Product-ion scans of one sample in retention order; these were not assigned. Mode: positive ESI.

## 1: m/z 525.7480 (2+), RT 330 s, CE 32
84.0445|644;
84.0810|700;
86.0965|971;
110.0716|999;
129.1024|664;
130.0501|451;
147.0766|443;
195.0845|293;
507.2355|398;
525.7500|499

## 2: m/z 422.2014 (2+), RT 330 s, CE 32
70.0289|152;
70.0653|999;
87.0554|364;
88.0395|152;
185.0557|283;
229.1550|361;
581.1981|105;
598.2226|116;
614.3261|207;
615.2513|113

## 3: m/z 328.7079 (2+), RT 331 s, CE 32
72.0812|49;
86.0971|66;
98.9847|67;
120.0659|56;
127.0869|41;
167.1537|44;
195.1495|999;
195.1902|41;
196.1540|95;
223.1432|216

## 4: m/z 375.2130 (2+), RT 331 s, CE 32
72.0808|194;
84.0445|174;
84.0809|355;
86.0965|430;
110.0710|706;
129.1027|248;
201.1249|276;
215.9702|130;
375.2152|999;
481.1720|131

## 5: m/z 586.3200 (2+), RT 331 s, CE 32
84.0808|356;
129.1024|999;
130.0500|124;
147.0766|154;
186.1239|181;
234.1085|150;
240.1344|127;
490.2628|111;
583.3091|95;
586.3207|977

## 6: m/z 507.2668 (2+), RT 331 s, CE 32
72.0810|406;
84.0446|299;
84.0810|519;
86.0966|534;
105.0662|561;
129.1025|999;
130.0501|519;
147.0767|691;
201.1236|418;
216.0979|547

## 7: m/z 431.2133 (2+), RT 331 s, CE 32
110.0715|999;
178.1340|117;
223.1557|285;
251.1502|197;
374.6706|116;
431.2132|976;
498.1929|124;
611.2767|342;
612.2773|69;
724.3620|137

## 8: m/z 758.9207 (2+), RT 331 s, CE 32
105.0661|99;
129.1024|229;
147.0766|86;
181.0613|48;
186.1241|50;
216.0981|187;
260.1605|47;
685.8874|50;
731.4055|47;
758.9238|999

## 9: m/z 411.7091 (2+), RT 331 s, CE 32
84.0445|981;
86.0965|798;
101.0710|216;
110.0715|999;
132.1021|343;
197.1290|399;
223.1554|499;
243.1341|473;
251.1503|538;
452.2271|236

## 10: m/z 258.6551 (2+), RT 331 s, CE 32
56.0499|282;
84.0446|999;
84.0806|438;
86.0966|514;
104.1070|610;
129.1024|852;
240.1350|501;
250.6985|246;
258.6530|295;
389.2414|250

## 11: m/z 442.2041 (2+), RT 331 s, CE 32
84.0447|34;
86.0965|91;
110.0716|162;
201.1236|99;
385.6616|263;
386.1610|75;
432.6720|49;
442.2035|999;
748.3365|82;
861.4173|109

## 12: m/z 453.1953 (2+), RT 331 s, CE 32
86.0965|97;
110.0714|318;
201.1242|155;
223.1556|87;
224.1585|89;
252.1528|124;
435.2218|104;
438.1905|219;
453.1994|999;
564.8035|89

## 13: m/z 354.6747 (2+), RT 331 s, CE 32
84.0445|999;
101.0711|357;
110.0715|539;
129.0662|300;
197.1285|131;
223.1555|247;
240.0981|129;
243.1342|226;
251.1505|284;
281.6408|133

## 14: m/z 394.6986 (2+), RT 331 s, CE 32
84.0445|338;
86.0965|512;
110.0716|644;
197.1285|177;
201.1236|999;
223.1552|207;
243.1335|261;
251.1494|218;
388.2305|225;
560.2805|339

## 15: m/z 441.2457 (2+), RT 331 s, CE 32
86.0965|642;
110.0715|888;
201.1236|999;
254.1237|321;
326.6392|255;
364.1196|249;
423.1657|494;
423.6630|252;
432.1676|739;
432.6620|361

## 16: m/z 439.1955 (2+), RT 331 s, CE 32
72.0807|126;
84.0444|154;
86.0963|184;
110.0714|999;
164.1189|90;
209.1396|180;
237.1339|111;
382.6551|93;
434.2028|97;
439.1971|149

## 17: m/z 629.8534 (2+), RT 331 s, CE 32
129.1023|878;
186.1238|175;
196.1448|224;
197.1279|173;
214.1550|242;
234.1085|178;
620.8506|350;
621.3436|526;
621.8392|181;
629.8545|999

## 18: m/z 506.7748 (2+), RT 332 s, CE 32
72.0808|432;
84.0444|290;
84.0808|477;
86.0967|447;
105.0661|649;
129.1024|999;
130.0503|601;
147.0768|739;
216.0979|642;
347.1656|288

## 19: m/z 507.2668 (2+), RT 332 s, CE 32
72.0808|491;
84.0446|375;
84.0808|563;
86.0964|404;
105.0661|634;
129.1024|999;
130.0502|614;
147.0766|848;
216.0979|632;
651.8793|220

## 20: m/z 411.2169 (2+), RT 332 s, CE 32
84.0445|999;
86.0965|860;
110.0715|951;
132.1024|281;
197.1287|380;
223.1553|454;
243.1338|515;
251.1506|602;
394.1907|273;
452.2256|296

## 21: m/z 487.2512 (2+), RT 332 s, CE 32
72.0809|442;
88.0394|124;
127.0867|139;
141.1023|183;
169.0973|180;
186.1239|999;
214.1186|320;
532.2734|199;
661.3163|201;
760.3853|464

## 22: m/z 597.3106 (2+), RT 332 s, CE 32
84.0445|44;
84.0809|82;
102.0551|45;
129.1025|224;
130.0499|42;
240.1341|43;
512.2411|49;
597.3118|999;
611.3123|71;
724.3956|59

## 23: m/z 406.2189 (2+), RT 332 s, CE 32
86.0965|392;
110.0716|558;
156.0767|97;
201.1236|999;
229.1182|168;
284.1707|148;
348.7058|92;
406.2191|313;
468.2913|84;
583.3209|272

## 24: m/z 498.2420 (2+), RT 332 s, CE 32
72.0809|58;
169.0972|17;
186.1239|100;
214.1186|47;
369.1996|31;
433.7206|118;
434.2223|39;
489.7336|29;
498.2424|999;
973.4961|29

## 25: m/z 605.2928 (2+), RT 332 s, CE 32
84.0808|51;
129.1021|57;
318.1800|64;
466.7301|50;
488.7430|70;
583.2806|114;
583.7792|52;
596.2913|67;
596.7822|111;
605.2947|999

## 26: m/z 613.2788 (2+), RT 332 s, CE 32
129.1025|999;
539.7522|301;
561.7663|886;
562.2640|557;
582.2609|398;
585.3353|392;
591.2672|870;
591.7636|371;
604.2759|835;
604.7732|423

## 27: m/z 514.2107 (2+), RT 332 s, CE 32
72.0809|559;
186.1241|493;
214.1186|153;
376.1644|295;
440.6845|226;
462.2050|459;
462.7041|254;
505.2055|285;
505.7028|210;
514.2130|999

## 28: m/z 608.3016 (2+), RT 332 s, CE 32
84.0810|76;
129.0666|117;
129.1018|125;
590.2732|54;
598.3001|152;
598.7935|93;
599.2773|112;
599.7771|97;
608.2980|999;
1193.6295|57

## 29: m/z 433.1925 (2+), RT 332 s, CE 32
70.0653|999;
112.0871|474;
140.0816|261;
157.1086|320;
199.1086|196;
241.1299|806;
286.1516|374;
287.1356|444;
304.1615|685;
416.1782|713

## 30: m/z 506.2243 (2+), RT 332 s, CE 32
72.0807|300;
84.0805|207;
105.0660|251;
129.1023|452;
130.0502|268;
147.0771|363;
216.0988|310;
347.1655|772;
368.1766|527;
506.2276|999

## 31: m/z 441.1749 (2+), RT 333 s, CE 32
84.0807|294;
86.0967|411;
110.0716|432;
201.1228|311;
254.1235|348;
309.1244|304;
364.1219|301;
423.1629|604;
432.1697|999;
432.6673|401

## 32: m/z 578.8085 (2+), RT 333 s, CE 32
84.0444|338;
84.0809|546;
110.0717|713;
121.0287|417;
129.1024|999;
274.0919|531;
682.8329|387;
683.3333|375;
784.3695|618;
784.8683|426

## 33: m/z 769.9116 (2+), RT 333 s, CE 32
110.0714|999;
111.0752|130;
164.1182|237;
209.1398|491;
210.1430|164;
237.1343|250;
705.3285|130;
760.3715|167;
843.4302|98;
1301.6185|138

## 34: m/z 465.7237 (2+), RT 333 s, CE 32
70.0652|94;
72.0808|188;
86.0964|124;
110.0714|999;
164.1196|119;
209.1392|360;
237.1348|355;
334.1499|263;
352.1628|279;
437.2450|93

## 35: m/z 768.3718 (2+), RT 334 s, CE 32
110.0715|999;
164.1183|262;
209.1399|545;
237.1346|294;
352.1618|98;
590.3412|114;
759.3724|92;
759.8622|96;
842.4280|117;
1299.5531|92

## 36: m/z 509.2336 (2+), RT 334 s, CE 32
72.0809|273;
87.0554|257;
110.0718|114;
186.1239|233;
444.7088|136;
482.1956|222;
491.2004|445;
491.6996|200;
500.2138|135;
509.2343|999

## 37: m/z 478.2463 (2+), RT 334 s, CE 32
72.0808|999;
88.0393|340;
168.1133|325;
186.1237|636;
187.1069|427;
435.2219|644;
478.2456|355;
643.3062|338;
661.3149|264;
742.3738|284

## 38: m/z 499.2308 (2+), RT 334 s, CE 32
72.0809|623;
141.1028|194;
186.1237|999;
187.1269|203;
214.1197|417;
434.2217|946;
434.7204|227;
490.2272|389;
490.7259|204;
974.4962|283

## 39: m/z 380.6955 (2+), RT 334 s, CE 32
55.0546|81;
72.0809|999;
102.0550|97;
110.0714|233;
183.1129|97;
201.1236|408;
229.1184|191;
380.6921|83;
532.2731|400;
661.3147|162

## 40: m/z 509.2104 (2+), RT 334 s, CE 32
72.0809|667;
86.0964|274;
87.0554|584;
110.0714|300;
186.1240|502;
444.7105|435;
482.1958|388;
491.2002|999;
491.6998|466;
500.2105|395

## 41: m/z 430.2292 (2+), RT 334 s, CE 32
70.0652|54;
72.0809|999;
171.1492|661;
183.1123|67;
199.1444|244;
201.1237|93;
532.2745|155;
661.3152|400;
662.3127|79;
760.3890|66

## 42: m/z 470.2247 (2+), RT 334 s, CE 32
70.0653|179;
72.0808|269;
84.0445|233;
110.0714|496;
129.1022|252;
251.1393|237;
279.1338|586;
470.2235|999;
532.2729|172;
661.3157|332

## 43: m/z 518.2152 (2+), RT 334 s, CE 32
72.0809|848;
84.0444|658;
86.0963|999;
87.0553|435;
110.0716|695;
129.1021|467;
186.1242|383;
491.1990|967;
491.6980|469;
518.2101|634

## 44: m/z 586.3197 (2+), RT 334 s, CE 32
84.0810|289;
129.1025|897;
130.0507|114;
147.0777|143;
186.1246|168;
234.1088|143;
240.1336|145;
490.2618|122;
583.3038|104;
586.3190|999

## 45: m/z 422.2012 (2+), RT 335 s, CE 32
70.0288|203;
70.0653|999;
87.0554|384;
88.0396|160;
110.0718|195;
185.0558|337;
229.1532|417;
598.2350|162;
614.3221|237;
615.2492|217

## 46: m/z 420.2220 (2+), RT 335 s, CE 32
72.0809|348;
84.0444|831;
86.0964|500;
101.0712|274;
110.0714|999;
129.0663|307;
129.1027|302;
197.1292|328;
223.1554|326;
251.1510|371

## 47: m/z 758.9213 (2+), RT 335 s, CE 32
110.0718|929;
126.0544|666;
129.1024|538;
138.0544|528;
144.0656|438;
186.0761|433;
201.1236|682;
204.0869|328;
314.0860|308;
758.9178|999

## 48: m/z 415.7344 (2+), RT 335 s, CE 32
72.0808|661;
84.0444|476;
86.0964|999;
102.0550|271;
129.1023|529;
147.1130|285;
261.1557|595;
354.1659|238;
360.2241|689;
459.2920|312

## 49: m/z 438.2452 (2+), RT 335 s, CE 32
70.0651|254;
72.0809|576;
84.0441|220;
84.0810|328;
86.0960|319;
105.0660|626;
110.0712|999;
120.0806|230;
129.1022|713;
216.0977|462

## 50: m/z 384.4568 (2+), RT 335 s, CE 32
84.0806|138;
86.0965|353;
87.0555|118;
110.0717|999;
130.0657|145;
164.1189|106;
209.1396|179;
237.1346|193;
334.1544|184;
352.1614|175

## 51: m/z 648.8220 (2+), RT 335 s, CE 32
101.0711|284;
110.0716|518;
129.1024|267;
130.0501|241;
147.0768|265;
185.1651|999;
213.1599|347;
752.8644|535;
753.1172|515;
753.3698|420

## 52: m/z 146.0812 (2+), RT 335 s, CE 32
72.0811|304;
81.0336|173;
86.0604|167;
100.0483|185;
100.0765|263;
100.1127|150;
102.0558|138;
118.0655|999;
128.0710|341;
146.0821|367

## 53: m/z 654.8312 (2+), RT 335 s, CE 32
101.0714|465;
110.0716|993;
129.1022|540;
185.1652|999;
213.1604|310;
654.8345|587;
760.3118|289;
760.6134|302;
802.3787|440;
802.7173|401

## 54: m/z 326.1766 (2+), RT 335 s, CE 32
56.0500|120;
70.0654|463;
84.0449|624;
86.0971|360;
110.0717|999;
187.1093|583;
251.1510|111;
326.1791|226;
338.1847|140;
524.2806|172

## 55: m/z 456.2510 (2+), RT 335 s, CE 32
70.0654|158;
84.0448|133;
84.0813|202;
86.0965|522;
110.0714|755;
129.1029|222;
201.1244|999;
229.1187|201;
456.2512|393;
684.3703|180

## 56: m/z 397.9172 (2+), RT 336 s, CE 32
70.0653|217;
72.0810|325;
84.0446|257;
84.0812|364;
86.0964|705;
110.0715|999;
120.0807|556;
121.0851|297;
129.1033|323;
130.0665|734

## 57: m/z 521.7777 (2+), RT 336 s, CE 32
84.0442|487;
84.0805|358;
86.0964|999;
87.0994|149;
101.0709|200;
102.0548|208;
110.0716|899;
129.1024|423;
147.0768|135;
185.1647|275

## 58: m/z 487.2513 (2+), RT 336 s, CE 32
72.0804|467;
127.0863|191;
141.1019|198;
169.0985|217;
186.1234|999;
214.1179|563;
532.2731|253;
661.3087|287;
760.3776|696;
761.3711|181

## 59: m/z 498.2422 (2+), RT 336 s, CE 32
72.0809|999;
84.0445|487;
84.0809|245;
86.0965|889;
101.0711|224;
102.0551|317;
110.0716|352;
129.1025|318;
130.0504|232;
185.1651|384

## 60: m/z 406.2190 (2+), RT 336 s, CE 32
72.0806|92;
86.0965|516;
88.0394|106;
110.0714|776;
129.1023|122;
201.1235|999;
229.1194|117;
284.1719|108;
406.2184|229;
583.3229|294

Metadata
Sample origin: Homo sapiens
Instrument: Thermo Q Exactive HF-X Orbitrap
Material: seminal plasma
Birth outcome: Live birth
Clinical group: low semen quality
Run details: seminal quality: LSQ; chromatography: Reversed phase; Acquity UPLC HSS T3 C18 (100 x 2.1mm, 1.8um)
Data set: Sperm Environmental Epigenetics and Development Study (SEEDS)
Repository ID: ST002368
